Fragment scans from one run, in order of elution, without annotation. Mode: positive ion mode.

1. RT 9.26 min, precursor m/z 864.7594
over 30%: 577.515, 591.493, 829.723, 864.755. 5 to 30%: 547.469, 551.500, 565.477, 573.486, 575.498, 847.728.

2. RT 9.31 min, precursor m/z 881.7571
over 30%: 881.751. 5 to 30%: 599.500, 872.707, 873.708. up to 5%: 184.074, 603.530, 698.609, 822.600, 838.630, 863.748.

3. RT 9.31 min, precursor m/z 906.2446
over 30%: 906.252. 5 to 30%: 355.069, 429.086, 870.757. up to 5%: 221.083, 281.049, 341.018, 503.108, 588.500, 871.756.

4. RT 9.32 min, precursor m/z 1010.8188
over 30%: 992.841. 5 to 30%: 401.289, 566.548, 574.553, 584.560, 592.563, 610.575, 612.587. up to 5%: 239.237, 620.595.

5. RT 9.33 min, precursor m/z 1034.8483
over 30%: 1016.839, 1034.838. up to 5%: 313.275, 551.497, 572.534, 574.552, 590.558, 592.568, 602.576.

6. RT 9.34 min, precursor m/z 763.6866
over 30%: 465.394, 466.394, 489.390, 490.395, 492.409, 548.473, 574.486, 576.505. 5 to 30%: 464.380, 575.502.

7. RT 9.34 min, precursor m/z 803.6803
over 30%: 184.072, 662.610, 688.627. 5 to 30%: 59.063, 340.287, 366.370, 367.378, 413.263, 576.511, 786.618.

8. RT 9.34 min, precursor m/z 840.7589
over 30%: 549.485, 551.501. 5 to 30%: 545.457, 567.489, 575.489, 805.731, 823.671, 823.727. up to 5%: 543.437, 569.446.

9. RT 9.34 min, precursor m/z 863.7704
over 30%: 576.505, 589.481, 590.483, 846.722. 5 to 30%: 549.482, 550.489, 564.469, 566.484, 575.499, 592.499.

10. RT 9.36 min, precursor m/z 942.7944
over 30%: 907.770, 942.799. 5 to 30%: 369.349, 884.702. up to 5%: 597.487, 625.519, 627.533, 629.545, 645.544, 925.774.

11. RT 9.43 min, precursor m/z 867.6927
over 30%: 576.505, 577.516, 578.519, 867.693. 5 to 30%: 549.484, 550.489, 575.501, 808.591, 832.738, 850.752.

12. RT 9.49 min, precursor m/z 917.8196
over 30%: 602.521, 604.535, 617.510, 618.515, 620.531, 900.767. 5 to 30%: 601.517, 603.531, 619.525, 859.695.

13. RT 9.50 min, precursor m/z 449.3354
over 30%: 59.064, 449.338. up to 5%: 321.216, 371.260.

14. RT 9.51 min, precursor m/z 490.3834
over 30%: 100.114, 490.383. 5 to 30%: 83.087. up to 5%: 55.059, 149.021.

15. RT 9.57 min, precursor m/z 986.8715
over 30%: 88.113, 313.271, 523.470, 551.498, 899.728. 5 to 30%: 285.242, 383.274, 401.287, 429.322, 898.722.

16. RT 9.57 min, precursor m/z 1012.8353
over 30%: 1012.838. 5 to 30%: 313.274, 551.501, 577.518, 612.591, 640.617. up to 5%: 339.289, 427.301, 549.483, 594.580.

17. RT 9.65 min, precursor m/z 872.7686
over 30%: 184.073. 5 to 30%: 125.001, 608.463, 869.918. up to 5%: 687.627.

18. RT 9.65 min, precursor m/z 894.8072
over 30%: 575.500, 577.517, 596.472, 597.483, 599.497, 603.532, 605.549, 711.623, 835.615, 877.722.

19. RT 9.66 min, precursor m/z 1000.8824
over 30%: 1000.878. 5 to 30%: 899.726. up to 5%: 88.115, 100.114, 102.129, 184.074, 537.491, 599.607, 872.692, 913.742.

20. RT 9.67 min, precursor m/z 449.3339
over 30%: 59.064, 449.338. 5 to 30%: 305.240, 431.282. up to 5%: 142.078, 243.204, 267.216, 308.152, 389.247.

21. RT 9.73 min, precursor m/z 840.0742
over 30%: 88.114, 507.438, 533.451, 552.470, 552.498, 566.497, 567.444, 579.524, 580.537, 822.724.

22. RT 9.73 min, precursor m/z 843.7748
over 30%: 545.454, 546.457, 547.469, 548.472, 571.469, 572.472, 574.488, 597.485, 598.488, 826.695.

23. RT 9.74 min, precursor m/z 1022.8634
over 30%: 1004.879. 5 to 30%: 264.268, 596.592, 604.599. up to 5%: 576.571, 586.588, 622.610, 624.623.

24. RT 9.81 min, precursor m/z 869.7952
over 30%: 571.470, 572.473, 573.486, 574.489, 597.486, 598.489, 852.711. 5 to 30%: 570.458, 576.505, 596.474.

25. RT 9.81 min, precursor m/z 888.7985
over 30%: 88.114, 184.073. 5 to 30%: 185.077, 573.484, 601.518, 871.727. up to 5%: 186.078, 575.504, 603.537, 885.949.

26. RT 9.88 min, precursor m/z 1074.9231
over 30%: 1056.906, 1074.917. 5 to 30%: 264.267, 612.604, 630.613. up to 5%: 427.304, 648.625.

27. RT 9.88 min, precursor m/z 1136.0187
over 30%: 1030.891, 1136.004. 5 to 30%: 604.597, 1048.900, 1118.944. up to 5%: 630.617, 632.627, 1056.914, 1100.934.

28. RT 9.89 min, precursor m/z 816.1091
over 30%: 184.074. up to 5%: 125.001, 185.074, 551.504, 797.677.

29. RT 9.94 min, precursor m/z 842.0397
over 30%: 184.073, 823.711. 5 to 30%: 264.270, 505.487, 577.514, 599.504, 687.600, 768.706, 806.731.

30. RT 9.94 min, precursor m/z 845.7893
over 30%: 547.467, 548.470, 549.483, 550.487, 572.471, 573.482, 574.485, 599.499, 600.502, 828.708.

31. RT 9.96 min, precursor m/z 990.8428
over 30%: 990.841. 5 to 30%: 88.114, 903.743. up to 5%: 184.072, 873.714, 875.719, 889.717, 902.739, 973.661.

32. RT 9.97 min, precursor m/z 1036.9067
over 30%: 1018.893, 1036.901. 5 to 30%: 264.268, 600.601, 618.612. up to 5%: 636.629.

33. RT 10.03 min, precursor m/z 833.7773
over 30%: 535.471, 536.474, 548.473, 560.474, 561.486, 562.490, 573.486, 574.490, 576.506, 816.714.

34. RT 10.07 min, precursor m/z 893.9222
over 30%: 88.113. 5 to 30%: 89.116, 578.524, 605.536. up to 5%: 116.143, 576.497, 577.508, 604.537, 876.745, 890.942.

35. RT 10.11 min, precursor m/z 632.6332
over 30%: 264.268, 632.627. 5 to 30%: 252.271, 282.280, 614.623. up to 5%: 602.617.

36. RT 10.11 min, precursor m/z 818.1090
over 30%: 184.073. 5 to 30%: 86.097, 185.076, 547.452, 633.592, 730.555, 730.587. up to 5%: 184.101, 186.084.

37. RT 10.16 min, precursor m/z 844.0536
over 30%: 184.073. 5 to 30%: 185.079, 659.595, 825.711. up to 5%: 125.002, 572.473, 573.489, 601.513.

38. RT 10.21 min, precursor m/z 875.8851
over 30%: 575.498, 576.502, 577.509, 578.514, 601.510, 602.516, 604.532, 858.750. 5 to 30%: 600.503, 603.527.

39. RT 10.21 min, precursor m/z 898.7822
over 30%: 599.497, 601.512, 881.750, 898.777. 5 to 30%: 263.236, 337.272, 339.288, 603.525, 863.742, 895.911.

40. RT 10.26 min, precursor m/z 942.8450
over 30%: 942.840. 5 to 30%: 88.114, 925.772. up to 5%: 100.114, 939.822.

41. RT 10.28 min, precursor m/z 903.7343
over 30%: 602.520, 603.522, 604.526, 605.539, 606.540, 886.775. 5 to 30%: 601.513. up to 5%: 868.772.

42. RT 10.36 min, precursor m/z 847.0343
over 30%: 547.471, 549.487, 573.486, 575.498. 5 to 30%: 184.071, 601.516, 661.608, 829.717. up to 5%: 311.256, 577.512.

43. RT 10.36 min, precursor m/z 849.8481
over 30%: 550.489, 551.501, 552.504, 575.500, 576.504, 578.519. 5 to 30%: 549.486, 577.516, 604.534, 832.742.

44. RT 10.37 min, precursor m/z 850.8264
over 30%: 551.497, 552.504, 553.508, 576.504, 577.509. 5 to 30%: 549.485, 550.489, 575.501, 578.519, 579.523.

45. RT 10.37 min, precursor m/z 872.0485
over 30%: 184.073, 600.510. 5 to 30%: 185.074, 573.501, 574.485, 599.493, 599.505, 601.493, 854.706, 854.742.

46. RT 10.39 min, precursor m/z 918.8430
over 30%: 918.841. 5 to 30%: 88.113, 613.889. up to 5%: 612.888, 614.893, 858.758, 915.895.

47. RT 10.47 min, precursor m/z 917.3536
over 30%: 602.518, 603.521, 612.882, 613.889, 616.537, 617.539, 618.546, 619.555. 5 to 30%: 601.519, 899.792.

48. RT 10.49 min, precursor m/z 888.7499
over 30%: 575.501, 589.515, 591.530, 601.515, 603.530, 615.532, 871.771. 5 to 30%: 573.486, 587.501, 617.547.

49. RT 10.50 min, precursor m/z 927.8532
over 30%: 600.504, 602.519, 603.532, 604.535, 627.532, 628.535, 629.547, 630.551, 910.790. 5 to 30%: 599.500.

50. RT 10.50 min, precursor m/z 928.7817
over 30%: 601.516, 629.546, 631.562, 911.796. 5 to 30%: 184.073, 603.530, 604.534, 605.536, 628.533, 630.550.

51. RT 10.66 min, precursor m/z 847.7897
over 30%: 550.487, 574.488, 575.498, 576.502, 662.614, 760.571. 5 to 30%: 184.073, 548.477, 573.487, 591.527.

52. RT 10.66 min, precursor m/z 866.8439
over 30%: 565.512, 566.520, 567.523, 578.519, 579.523, 592.534, 593.538. 5 to 30%: 564.503, 577.516, 591.533.

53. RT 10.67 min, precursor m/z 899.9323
over 30%: 599.500, 600.499, 601.514, 602.518, 882.748. 5 to 30%: 184.071, 603.535, 604.533, 617.546. up to 5%: 864.752.

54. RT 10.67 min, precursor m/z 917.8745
over 30%: 602.518, 603.531, 604.534, 617.546, 618.550, 620.565. 5 to 30%: 590.520, 601.515, 619.564, 900.802.

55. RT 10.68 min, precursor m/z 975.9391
over 30%: 88.113, 102.129. 5 to 30%: 89.115, 103.131, 874.713. up to 5%: 972.787.

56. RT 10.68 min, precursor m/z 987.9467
over 30%: 88.114, 102.129. 5 to 30%: 89.117, 103.132, 872.702, 900.731. up to 5%: 886.726, 984.760.

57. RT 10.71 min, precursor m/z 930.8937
over 30%: 603.531, 631.562. 5 to 30%: 601.515, 629.548, 630.551, 632.570, 633.576, 913.814. up to 5%: 575.501, 602.520.

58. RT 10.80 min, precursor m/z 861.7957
over 30%: 861.794. 5 to 30%: 562.529, 564.545, 577.516, 579.530, 588.540, 604.533, 605.544, 760.584, 844.777.

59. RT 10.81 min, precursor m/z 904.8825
over 30%: 577.512, 603.527, 605.542, 631.558. 5 to 30%: 265.251, 575.498, 607.160, 607.552, 633.577, 887.797.

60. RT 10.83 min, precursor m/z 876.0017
over 30%: 575.500, 576.504, 577.517, 578.519, 601.516, 602.520. 5 to 30%: 603.532, 604.535, 690.646, 858.756.

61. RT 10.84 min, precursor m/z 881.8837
over 30%: 578.520, 579.524, 580.528, 581.538, 582.541, 606.548, 607.555, 608.558. 5 to 30%: 552.504, 577.513.

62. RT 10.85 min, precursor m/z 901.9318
over 30%: 601.516, 602.520, 604.535. 5 to 30%: 184.073, 603.532, 884.773. up to 5%: 185.076, 600.504, 898.889.

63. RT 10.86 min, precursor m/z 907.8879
over 30%: 604.536, 605.541, 606.547, 607.556, 608.560. 5 to 30%: 577.513, 578.519, 609.570, 633.573, 634.578.

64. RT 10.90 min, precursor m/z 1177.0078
over 30%: 879.738, 1177.004. 5 to 30%: 597.482, 599.498, 877.719. up to 5%: 575.499, 577.515, 601.517, 881.755, 903.736.

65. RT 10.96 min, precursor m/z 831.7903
over 30%: 690.648, 831.793. 5 to 30%: 184.072, 534.529, 536.543, 557.522, 558.529, 560.540, 716.662, 730.562.

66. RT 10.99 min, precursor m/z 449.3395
over 30%: 59.063, 449.346. 5 to 30%: 88.112, 102.128, 366.170.

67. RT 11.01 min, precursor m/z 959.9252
over 30%: 603.533, 604.537, 631.564, 632.568, 659.595, 660.598. 5 to 30%: 576.506, 662.615, 688.631, 942.854.

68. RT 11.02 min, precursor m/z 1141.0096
over 30%: 1141.002. 5 to 30%: 575.501, 587.502, 841.721, 843.739, 867.737, 869.753. up to 5%: 502.291, 601.515, 1123.974.

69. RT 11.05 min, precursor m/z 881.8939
over 30%: 579.528, 580.534, 607.562, 608.563. 5 to 30%: 536.546, 551.500, 552.502, 599.498.

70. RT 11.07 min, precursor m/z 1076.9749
over 30%: 1076.972. 5 to 30%: 521.450, 523.466, 547.468, 549.488, 551.498, 577.514, 803.707, 831.740, 1059.937.

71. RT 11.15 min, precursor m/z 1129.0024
over 30%: 855.741, 1129.007. 5 to 30%: 573.486, 575.502, 577.517, 599.501, 601.515, 603.529, 829.726. up to 5%: 1111.983.

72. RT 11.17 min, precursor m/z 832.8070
over 30%: 535.540, 559.540, 832.806. 5 to 30%: 533.528, 561.561, 717.673. up to 5%: 184.072, 647.601, 691.646.

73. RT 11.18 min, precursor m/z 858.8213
over 30%: 559.542, 561.557, 858.827. 5 to 30%: 184.072, 587.575, 841.800. up to 5%: 563.570, 585.557.

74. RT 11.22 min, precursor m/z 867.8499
over 30%: 867.857. 5 to 30%: 580.536. up to 5%: 579.527, 593.570, 594.585, 684.589, 728.728, 782.558, 794.766, 808.587.

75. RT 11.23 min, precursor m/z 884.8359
over 30%: 184.074, 535.547, 587.571, 867.806. 5 to 30%: 585.568, 587.496, 589.586, 599.504, 611.573, 811.806.

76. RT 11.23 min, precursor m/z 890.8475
over 30%: 591.564, 593.583, 617.582, 890.839. 5 to 30%: 575.501, 577.517, 589.550, 603.532, 619.595, 873.820.

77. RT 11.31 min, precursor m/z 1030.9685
over 30%: 1030.962. 5 to 30%: 88.114. up to 5%: 59.061, 100.114, 184.072, 935.543, 1027.670.

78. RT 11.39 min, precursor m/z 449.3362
over 30%: 59.063, 449.337. up to 5%: 88.114, 102.128, 366.210, 414.285.

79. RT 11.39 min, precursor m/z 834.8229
over 30%: 535.544, 561.555, 834.816. 5 to 30%: 561.483, 563.573, 575.499. up to 5%: 519.508, 549.484, 661.613, 747.491.

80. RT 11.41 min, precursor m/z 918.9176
over 30%: 619.600, 645.617. 5 to 30%: 577.516, 591.568, 603.532, 621.616, 647.631, 901.855.

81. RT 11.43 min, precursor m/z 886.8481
over 30%: 184.072, 589.591, 886.848. 5 to 30%: 587.502, 587.571, 589.509, 601.512, 869.828. up to 5%: 563.577, 826.561.

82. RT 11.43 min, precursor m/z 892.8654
over 30%: 593.582, 619.598, 892.857. 5 to 30%: 577.514, 591.565, 621.614, 875.836. up to 5%: 549.481, 647.631, 833.598.

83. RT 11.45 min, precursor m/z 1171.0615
over 30%: 1171.045. 5 to 30%: 603.531, 615.529, 871.764, 897.786. up to 5%: 577.520, 589.519, 601.513, 617.551, 873.783.

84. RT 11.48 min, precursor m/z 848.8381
over 30%: 549.485, 575.502, 577.517. 5 to 30%: 549.558, 551.501, 575.572, 577.590, 603.532, 761.587. up to 5%: 533.528.

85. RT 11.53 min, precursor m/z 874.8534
over 30%: 575.501, 577.516, 601.516, 689.641. 5 to 30%: 184.073, 603.530, 857.752. up to 5%: 575.571, 577.586, 603.605.

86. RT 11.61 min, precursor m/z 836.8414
over 30%: 563.571, 836.834. 5 to 30%: 535.541, 563.504, 653.602, 777.590. up to 5%: 537.487, 577.516, 577.585.

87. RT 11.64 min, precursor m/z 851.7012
over 30%: 578.520, 851.707. 5 to 30%: 551.502, 552.505, 577.516. up to 5%: 550.488, 580.535.

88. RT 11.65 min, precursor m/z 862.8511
over 30%: 591.605, 862.853. 5 to 30%: 519.512, 533.527, 563.503, 563.574, 589.516, 589.587. up to 5%: 575.500, 577.515.

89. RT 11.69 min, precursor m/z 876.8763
over 30%: 577.515, 603.531. 5 to 30%: 575.499, 576.502, 579.524, 691.646. up to 5%: 578.520, 602.520, 605.544, 859.767.

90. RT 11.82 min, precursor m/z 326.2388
over 30%: 88.113. 5 to 30%: 89.115, 239.149, 265.954, 291.160, 309.230. up to 5%: 183.117, 208.168, 211.141, 243.186.

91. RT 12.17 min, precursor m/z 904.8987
over 30%: 603.530, 604.536, 605.545. 5 to 30%: 561.558, 577.516, 607.559, 631.564, 633.652, 887.796. up to 5%: 605.621.

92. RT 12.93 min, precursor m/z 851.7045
over 30%: 851.700. 5 to 30%: 552.504, 577.516, 578.520. up to 5%: 550.488, 551.500, 580.529, 597.480, 791.460, 816.655.

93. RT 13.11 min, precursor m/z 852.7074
over 30%: 852.700. 5 to 30%: 578.520, 579.527. up to 5%: 551.502, 552.504, 553.508, 577.514, 711.625, 792.485, 793.565.

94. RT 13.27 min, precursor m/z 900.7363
over 30%: 601.516, 603.532. 5 to 30%: 184.073, 883.771. up to 5%: 599.502, 602.522.

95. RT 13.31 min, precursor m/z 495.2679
over 30%: 413.266. 5 to 30%: 407.408, 478.479, 495.269. up to 5%: 102.128, 301.140, 406.404.

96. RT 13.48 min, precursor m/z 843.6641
over 30%: 843.664. 5 to 30%: 184.073, 689.641. up to 5%: 185.075, 658.583, 758.559, 783.488, 783.565, 785.579, 808.673.

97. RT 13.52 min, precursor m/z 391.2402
over 30%: 149.023. 5 to 30%: 167.034, 279.159.

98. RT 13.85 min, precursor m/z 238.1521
over 30%: 88.113, 238.154. 5 to 30%: 84.082, 154.098, 196.107, 196.144, 221.151. up to 5%: 112.052, 179.083.

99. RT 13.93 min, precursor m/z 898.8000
over 30%: 599.502, 601.516, 881.755. 5 to 30%: 184.073, 603.532, 713.638. up to 5%: 863.741.

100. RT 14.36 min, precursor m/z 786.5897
over 30%: 786.594. 5 to 30%: 184.072. up to 5%: 601.522, 606.604, 624.615, 624.642, 688.626, 726.469, 728.541, 768.645.

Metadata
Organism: Mus musculus
Enos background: +/+
Genotype: db/m
Material: sciatic nerve
Health: control
Data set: Metabolomics Workbench ST000672 - GNPS - Diabetic Microvascular Plasma/Tissue Comparison (part II)
Tags: Metabolomics Workbench, ST000672, MS analysis
Accession: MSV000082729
